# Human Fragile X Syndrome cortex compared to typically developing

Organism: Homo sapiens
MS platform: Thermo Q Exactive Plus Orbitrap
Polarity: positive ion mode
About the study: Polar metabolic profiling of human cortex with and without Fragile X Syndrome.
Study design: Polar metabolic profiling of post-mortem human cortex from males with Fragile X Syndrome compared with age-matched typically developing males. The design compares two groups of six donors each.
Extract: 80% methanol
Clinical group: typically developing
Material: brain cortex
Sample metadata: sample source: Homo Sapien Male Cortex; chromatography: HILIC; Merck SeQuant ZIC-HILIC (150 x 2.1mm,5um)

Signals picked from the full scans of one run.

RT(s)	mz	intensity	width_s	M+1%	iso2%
756	130.086	2.2e7	23	7	-
756	84.081	1.1e7	19	6	-
756	322.076	4.8e6	17	13	-
756	123.055	3.0e6	58	-	-
756	129.102	1.7e6	25	7	-
757	344.058	1.5e6	20	11	-
757	191.102	1.1e6	20	9	-
770	175.119	7.0e6	6	-	-
774	175.119	3.0e7	6	-	-
774	255.097	1.1e6	38	-	-
776	123.055	3.9e6	62	-	-
777	118.086	7.3e6	67	-	-
782	137.071	3.6e6	33	8	-
792	113.108	2.3e6	118	-	-
792	386.206	1.1e6	23	14	-
793	175.119	9.8e7	29	7	-
793	158.092	1.6e6	29	-	-
793	116.071	1.1e6	32	-	-
793	197.101	9.4e5	26	-	-
795	219.109	1.3e6	23	9	-
795	130.098	1.3e6	29	-	-
796	176.116	1.5e6	30	-	-
800	122.076	2.8e6	26	-	-
802	260.171	3.4e6	28	12	-
805	157.079	1.9e6	7	-	-
805	215.154	8.9e5	6	-	-
818	113.108	2.3e6	6	-	-
822	74.097	4.8e6	141	-	-
825	88.076	3.9e6	128	-	-
827	123.055	2.5e6	91	-	-
854	74.097	4.6e6	26	-	-
856	118.086	7.4e6	91	-	-
856	113.108	2.3e6	66	-	-
865	74.097	4.7e6	16	-	-
865	88.076	4.0e6	25	-	-
875	88.076	3.9e6	20	-	-
878	132.077	8.7e5	13	-	-
895	113.108	2.3e6	25	-	-
898	74.097	4.4e6	6	-	-
911	88.076	4.1e6	28	-	-
920	123.055	2.4e6	25	-	-
922	113.108	2.2e6	13	-	-
923	118.086	6.6e6	13	-	-
925	114.066	2.2e6	331	-	-
933	113.108	2.2e6	12	-	-
935	118.086	6.9e6	12	-	-
938	74.097	4.6e6	9	-	-
938	88.076	4.2e6	22	-	-
945	119.086	8.7e5	18	-	-
946	74.097	4.3e6	16	-	-
946	171.149	4.1e6	472	-	-
946	123.055	2.5e6	12	-	-
951	119.086	8.4e5	13	-	-
958	123.055	2.5e6	22	-	-
965	119.086	8.7e5	7	-	-
973	88.076	4.4e6	38	-	-
979	74.097	4.7e6	26	-	-
986	132.077	1.1e6	13	-	-
